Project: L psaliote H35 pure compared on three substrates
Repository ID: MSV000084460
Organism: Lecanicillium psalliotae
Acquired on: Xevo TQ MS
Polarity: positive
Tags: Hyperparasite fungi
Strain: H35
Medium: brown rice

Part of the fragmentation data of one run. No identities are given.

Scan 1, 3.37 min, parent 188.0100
strong (>30%): 160.076 170.059 172.039
medium (5-30%): 115.056 116.052 117.060 132.087 142.065 146.059 161.077 162.055 162.085 162.095 172.074 173.041

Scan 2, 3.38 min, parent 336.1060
strong (>30%): 129.072 135.066 148.064 168.141 207.087 230.123 238.143 248.084 278.099 287.103 290.139 292.124 294.035 295.100 317.098 318.127 320.151 336.109

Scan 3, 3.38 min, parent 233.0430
strong (>30%): 188.070 190.086 216.065
medium (5-30%): 146.060 160.076 162.092 172.040 178.088 186.091 189.074 191.088 204.101 206.116 214.087 215.089 216.103 217.055 217.074

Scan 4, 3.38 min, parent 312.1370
strong (>30%): 276.159 297.073
medium (5-30%): 94.071 136.074 157.066 203.087 210.088 217.052 269.117 270.110 279.042 284.125 285.066 286.073 294.164 294.179 298.045 298.071

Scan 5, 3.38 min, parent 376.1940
strong (>30%): 70.066 229.154
medium (5-30%): 86.097 120.080 183.150 185.162 217.133 230.157 245.128 263.140 294.136 343.163 361.174
weak (<5%): 71.068 72.080 231.159 264.147 344.166

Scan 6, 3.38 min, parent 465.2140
strong (>30%): 465.221
medium (5-30%): 320.110 338.066 355.082 405.201 432.170 433.197 447.208
weak (<5%): 124.038 135.044 150.051 154.083 257.068 287.081 336.065 343.087 349.146 426.164

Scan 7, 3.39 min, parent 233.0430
strong (>30%): 162.093 188.071 190.086 206.115 216.064
medium (5-30%): 146.062 160.074 162.054 172.078 189.108 204.100 206.080 207.122 214.085 216.101 217.071 222.051 233.042

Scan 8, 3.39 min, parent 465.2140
strong (>30%): 70.064 154.081 322.115 322.135 334.155 336.141 338.068 373.075 405.201 433.195
medium (5-30%): 144.074 180.072 259.060 261.130 295.068 433.174 435.164 448.135

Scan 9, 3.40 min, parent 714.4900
strong (>30%): 135.043 216.122 298.198 323.202 436.131 454.179 533.214 604.192 681.253 696.253 700.259
medium (5-30%): 314.101 342.133 374.180 408.130 583.377 694.314 697.256

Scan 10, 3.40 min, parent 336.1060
strong (>30%): 136.061 204.123
medium (5-30%): 148.061 198.063 205.126 295.075 319.143
weak (<5%): 136.160 137.060 139.066 150.090 191.081 289.060 304.147 306.093 321.089 322.161 336.109

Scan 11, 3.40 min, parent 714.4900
strong (>30%): 109.030 109.062 160.069 216.118 262.096 262.108 288.121 294.077 296.152 297.073 298.193 316.113 378.101 446.043 460.145 499.301 663.154 698.254

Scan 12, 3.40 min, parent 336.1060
strong (>30%): 136.061 204.123
medium (5-30%): 148.059 149.064 205.127 266.139 294.050 320.105 322.164 336.111
weak (<5%): 148.066 162.093 197.057 247.147 285.090 308.144 309.082 311.113

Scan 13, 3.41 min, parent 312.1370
strong (>30%): 152.138 174.054 189.056 201.057 215.037 225.097 241.086 251.059 269.082 271.063 285.076 294.128 296.088 297.071 297.087 298.076
medium (5-30%): 147.043 206.050

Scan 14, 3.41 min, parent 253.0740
strong (>30%): 234.113
medium (5-30%): 235.116
weak (<5%): 136.039 234.241

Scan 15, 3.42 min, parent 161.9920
strong (>30%): 144.044
medium (5-30%): 116.050 120.044 145.048
weak (<5%): 89.038

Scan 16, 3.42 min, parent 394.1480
strong (>30%): 202.108 262.130
medium (5-30%): 127.075 136.061 185.081 203.112 263.131 282.093
weak (<5%): 378.150

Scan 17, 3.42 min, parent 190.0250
strong (>30%): 147.060 162.092 177.042
medium (5-30%): 117.070 119.042 120.019 145.080 146.062 148.039 150.050 151.047 162.051 163.058 172.039 172.076 173.068 174.057 175.042

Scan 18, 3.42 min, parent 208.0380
strong (>30%): 190.086
medium (5-30%): 191.089 193.040
weak (<5%): 122.095 165.055 192.093 194.016

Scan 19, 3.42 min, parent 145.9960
strong (>30%): 90.043 91.053 117.057 117.069 118.034 118.071 119.050 119.087 127.055 128.043 128.056 144.078
medium (5-30%): 70.059 101.037 121.046 128.066 130.064 133.065

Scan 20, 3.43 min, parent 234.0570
strong (>30%): 164.071 164.105 178.048 190.089 191.063 192.061 192.075 205.065 206.125 207.066 215.035 215.068 216.064 216.100 218.109 219.079 219.099 223.031

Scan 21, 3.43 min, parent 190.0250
strong (>30%): 136.076 151.056 163.061 164.073 177.043
medium (5-30%): 103.050 105.068 135.042 138.049 139.072 146.061 161.060 162.055 165.088 172.041 174.094 175.071 177.079

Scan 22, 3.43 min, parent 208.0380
strong (>30%): 190.085
medium (5-30%): 109.064 147.043 167.033 181.068 189.055 191.088 192.068 193.033 193.050 194.040
weak (<5%): 95.082 148.041 165.066 169.034 179.089 181.081 194.075

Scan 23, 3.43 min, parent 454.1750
strong (>30%): 140.064 154.086 301.106 341.100 408.141 436.142 437.162 438.172
medium (5-30%): 135.042 180.068 251.141 288.124 300.122 323.081 340.104 360.143 362.124 420.163

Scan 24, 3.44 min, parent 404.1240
strong (>30%): 210.076 234.074 243.167 276.183 366.149
medium (5-30%): 70.066 136.077 140.073 141.125 168.065 252.085 266.056 266.103 299.100 309.114 359.157 388.150 404.123

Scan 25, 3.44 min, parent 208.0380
strong (>30%): 178.049 190.085 193.046 193.072
medium (5-30%): 97.053 126.052 136.076 137.020 148.039 154.047 165.040 167.031 167.080 191.084 192.067 194.046 194.080 195.072

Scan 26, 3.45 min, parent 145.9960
strong (>30%): 118.061 127.056 128.049 128.061 131.075
medium (5-30%): 91.057 94.072 105.031 117.068 117.077 120.041 120.085 121.056 128.070 129.068 130.064 144.079 144.090

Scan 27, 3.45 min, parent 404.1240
strong (>30%): 150.057 154.088 208.100 210.072 266.093 270.118 276.179 357.181 361.105 361.139 361.182 362.111 374.124 375.194 378.136 385.091 386.096 388.146

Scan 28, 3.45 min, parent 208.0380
strong (>30%): 178.050 193.073
medium (5-30%): 126.054 154.050 164.032 165.042 179.054 190.086 192.066 193.047 194.075 208.040
weak (<5%): 148.077 152.040 164.072 165.073 166.047 175.061

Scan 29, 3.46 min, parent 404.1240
strong (>30%): 164.078 192.063 203.067 230.102 239.111 250.068 266.055 268.099 272.127 317.027 346.105 348.093 361.105 362.173 366.163 374.100 387.140 388.163

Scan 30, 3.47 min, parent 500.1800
strong (>30%): 368.135
medium (5-30%): 369.138 500.178
weak (<5%): 370.141
